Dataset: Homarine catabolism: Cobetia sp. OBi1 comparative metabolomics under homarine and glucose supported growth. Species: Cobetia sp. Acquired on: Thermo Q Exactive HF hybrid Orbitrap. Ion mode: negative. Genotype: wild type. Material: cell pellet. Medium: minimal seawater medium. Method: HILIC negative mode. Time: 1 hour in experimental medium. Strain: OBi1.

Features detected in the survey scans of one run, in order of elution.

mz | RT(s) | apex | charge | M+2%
228.931 | 758 | 4.8e4 | - | -
123.019 | 758 | 3.2e4 | - | -
227.040 | 759 | 3.8e4 | - | -
82.005 | 759 | 3.6e4 | - | -
201.078 | 759 | 3.0e4 | - | -
141.066 | 760 | 2.1e5 | - | -
267.072 | 760 | 1.5e5 | - | -
80.916 | 760 | 1.3e5 | - | -
322.044 | 760 | 1.1e5 | - | -
212.019 | 760 | 6.7e4 | - | -
98.035 | 760 | 4.1e4 | - | -
210.931 | 760 | 3.8e4 | - | -
121.043 | 763 | 2.8e5 | - | -
215.082 | 763 | 3.1e4 | - | -
182.012 | 764 | 1.3e5 | - | -
107.933 | 764 | 8.7e4 | - | -
172.062 | 765 | 5.5e4 | - | -
61.027 | 765 | 5.2e4 | - | -
146.035 | 765 | 5.0e4 | - | -
191.093 | 765 | 4.3e4 | - | -
183.067 | 765 | 3.7e4 | - | -
162.078 | 765 | 3.4e4 | - | -
107.037 | 765 | 3.1e4 | - | -
188.939 | 766 | 5.5e4 | - | -
236.988 | 766 | 5.3e4 | - | -
246.073 | 766 | 4.2e4 | - | -
258.038 | 767 | 2.4e5 | - | -
61.002 | 767 | 1.6e5 | - | -
198.017 | 767 | 5.0e4 | - | -
189.051 | 767 | 4.2e4 | - | -
337.000 | 767 | 3.8e4 | - | -
74.993 | 768 | 1.6e5 | - | -
389.168 | 770 | 2.6e5 | - | -
94.962 | 770 | 3.1e4 | - | -
99.044 | 770 | 3.0e4 | - | -
111.008 | 771 | 3.6e4 | - | -
504.084 | 772 | 1.0e5 | - | -
411.149 | 772 | 3.5e4 | - | -
221.154 | 772 | 3.2e4 | - | -
484.098 | 773 | 6.9e4 | - | -
